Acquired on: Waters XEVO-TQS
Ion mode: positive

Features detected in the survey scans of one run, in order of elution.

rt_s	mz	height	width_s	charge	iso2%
324	181.844	2.9e6	11	-	-
324	115.754	2.8e6	30	-	-
324	117.483	2.7e6	11	-	-
324	182.292	2.6e6	15	-	-
324	194.907	2.6e6	11	-	-
324	171.085	2.2e6	6	-	-
325	113.000	3.6e6	5	-	-
325	111.719	3.3e6	14	-	-
325	184.789	3.3e6	23	-	-
325	184.853	3.1e6	16	-	-
325	185.302	3.0e6	9	-	-
325	176.721	2.9e6	8	-	-
325	115.882	2.7e6	10	-	-
326	200.222	6.7e6	27	-	-
326	125.296	4.5e6	41	-	-
326	56.257	2.9e6	25	-	-
326	181.716	2.9e6	6	-	-
326	159.302	2.5e6	7	-	-
327	200.030	7.8e6	25	-	-
327	200.094	6.6e6	29	-	-
327	139.129	4.4e6	93	-	-
327	97.182	3.7e6	27	-	-
327	120.749	3.1e6	7	-	-
327	87.447	3.0e6	16	-	-
327	128.498	2.7e6	19	-	-
328	111.911	3.3e6	41	-	-
328	116.010	3.2e6	46	-	-
328	125.809	2.5e6	6	-	-
329	143.996	4.4e6	77	-	-
329	144.124	4.4e6	71	-	-
329	203.873	3.9e6	38	-	-
329	184.917	3.7e6	23	-	-
329	85.077	3.6e6	10	-	-
329	150.528	3.2e6	12	-	-
329	160.775	3.2e6	14	-	-
329	97.310	3.0e6	6	-	-
329	96.733	2.6e6	7	-	-
330	144.316	4.0e6	43	-	-
330	141.243	3.9e6	37	-	-
330	184.597	3.8e6	49	-	-
330	161.223	3.6e6	49	-	-
330	185.238	3.4e6	22	-	-
330	167.371	3.4e6	8	-	-
330	111.783	3.2e6	24	-	-
330	125.360	2.5e6	9	-	-
331	111.847	3.6e6	11	-	-
331	166.218	3.1e6	63	-	-
331	143.612	3.0e6	19	-	-
331	148.735	2.8e6	10	-	-
331	198.622	2.3e6	5	-	-
332	181.523	4.0e6	35	-	-
332	157.381	3.2e6	7	-	-
332	184.725	2.6e6	26	-	-
333	299.669	6.9e6	10	-	-
333	305.560	4.6e6	8	-	-
333	284.301	4.1e6	7	-	-
333	84.757	3.7e6	29	-	-
333	239.157	3.2e6	10	-	-
333	165.578	3.2e6	13	-	-
333	182.228	3.0e6	18	-	-
333	176.785	3.0e6	7	-	-
334	304.663	7.7e6	7	-	-
334	112.936	5.1e6	4	-	-
334	283.660	5.1e6	13	-	-
334	300.629	4.8e6	9	-	-
334	112.168	4.2e6	76	-	-
334	84.693	3.4e6	16	-	-
334	304.599	3.3e6	5	-	-
334	305.624	3.3e6	4	-	-
335	188.375	7.4e6	24	-	-
335	305.496	7.1e6	9	-	-
335	299.733	7.0e6	10	-	-
335	204.001	4.7e6	38	-	-
335	167.051	4.7e6	122	-	-
335	300.693	4.1e6	9	-	-
335	283.981	4.0e6	6	-	-
335	160.711	3.2e6	10	-	-
335	284.109	2.9e6	4	-	-
335	121.005	2.5e6	9	-	-
335	96.797	2.3e6	15	-	-
336	304.727	7.3e6	8	-	-
336	300.565	6.8e6	9	-	-
336	177.041	4.6e6	6	-	-
336	278.666	4.4e6	123	-	-
336	183.509	3.9e6	15	-	-
336	283.724	3.5e6	6	-	-
336	182.100	3.2e6	22	-	-
336	283.916	3.2e6	10	-	-
336	84.821	3.0e6	32	-	-
337	283.596	6.9e6	10	-	-
337	85.141	3.3e6	11	-	-
337	182.740	3.1e6	7	-	-
337	126.321	2.6e6	10	-	-
337	284.045	2.4e6	6	-	-
338	198.686	3.9e6	17	-	-
338	143.676	3.6e6	40	-	-
338	144.252	3.5e6	55	-	-
338	177.361	3.0e6	14	-	-
338	189.144	2.9e6	9	-	-
338	183.060	2.8e6	7	-	-
339	204.193	5.3e6	21	-	-
339	204.129	4.7e6	34	-	-
339	204.321	3.7e6	46	-	-
339	177.169	3.7e6	24	-	-
339	165.642	3.5e6	31	-	-
339	199.390	3.1e6	7	-	-
339	181.972	2.9e6	13	-	-
339	181.780	2.7e6	17	-	-
339	176.913	2.6e6	22	-	-
340	204.257	4.6e6	35	-	-
340	112.104	4.5e6	50	-	-
340	143.804	3.6e6	93	-	-
340	112.232	3.5e6	14	-	-
340	98.591	3.0e6	28	-	-
340	203.680	2.7e6	9	-	-
340	129.075	2.5e6	7	-	-
341	160.967	4.5e6	101	-	-
341	203.937	4.3e6	30	-	-
341	166.026	4.0e6	29	-	-
341	204.513	3.5e6	7	-	-
341	96.733	3.0e6	6	-	-
341	120.877	2.6e6	16	-	-
342	121.838	4.5e6	148	-	-
342	203.809	4.0e6	25	-	-
342	165.706	3.6e6	9	-	-
342	141.114	3.4e6	42	-	-
342	98.270	3.3e6	30	-	-
342	122.350	3.3e6	22	-	-
342	165.578	3.1e6	15	-	-
342	140.666	2.7e6	7	-	-
342	142.267	2.5e6	19	-	-
343	118.444	3.4e6	21	-	-
343	141.819	3.3e6	12	-	-
343	183.124	3.1e6	20	-	-
343	159.302	3.0e6	16	-	-
343	121.134	2.7e6	9	-	-
344	187.991	7.8e6	27	-	-
344	187.799	6.2e6	28	-	-
344	97.822	4.4e6	95	-	-
344	144.060	4.4e6	55	-	-
344	144.188	4.1e6	106	-	-
344	141.050	4.1e6	67	-	-
344	97.630	3.8e6	23	-	-
344	187.607	3.6e6	27	-	-
344	156.420	3.4e6	76	-	-
344	161.159	3.2e6	18	-	-
344	177.041	3.2e6	8	-	-
344	121.070	2.7e6	16	-	-
344	149.120	2.6e6	8	-	-
345	187.671	5.0e6	24	-	-
345	73.677	4.7e6	48	-	-
345	143.932	4.3e6	126	-	-
345	188.504	4.1e6	24	-	-
345	141.627	3.5e6	27	-	-
345	238.900	2.9e6	8	-	-
345	177.297	2.6e6	10	-	-
346	279.434	4.3e6	33	-	-
346	111.976	3.4e6	11	-	-
346	166.346	2.8e6	20	-	-
346	145.341	2.8e6	10	-	-
346	161.351	2.5e6	15	-	-
347	188.183	7.8e6	31	-	-
347	187.927	7.3e6	27	-	-
347	187.735	5.7e6	31	-	-
347	161.287	3.7e6	20	-	-
347	116.202	3.4e6	13	-	-
347	198.622	3.3e6	11	-	-
347	73.549	3.0e6	8	-	-
347	182.228	3.0e6	9	-	-
347	182.932	3.0e6	7	-	-
347	96.861	2.9e6	17	-	-
347	110.503	2.7e6	15	-	-
348	188.311	7.8e6	25	-	-
348	56.321	3.6e6	5	-	-
348	239.157	3.4e6	19	-	-
348	56.257	3.2e6	11	-	-
348	96.797	3.1e6	6	-	-
348	175.055	3.0e6	8	-	-
348	183.316	2.9e6	5	-	-
349	188.440	6.5e6	26	-	-
349	204.385	4.7e6	31	-	-
349	111.847	4.1e6	8	-	-
349	112.040	3.9e6	24	-	-
349	148.863	3.2e6	13	-	-
349	111.783	2.8e6	17	-	-
350	123.567	4.1e6	17	-	-
350	143.548	3.4e6	11	-	-
350	126.129	3.1e6	10	-	-
350	148.799	3.1e6	10	-	-
350	182.868	3.0e6	30	-	-
350	128.498	2.6e6	15	-	-
351	122.286	4.8e6	188	-	-
351	143.612	4.0e6	15	-	-
351	121.646	3.4e6	37	-	-
351	188.568	3.1e6	12	-	-
351	141.563	2.9e6	15	-	-
351	125.745	2.7e6	11	-	-
351	120.685	2.4e6	9	-	-
351	141.307	2.3e6	10	-	-
351	171.085	2.2e6	10	-	-
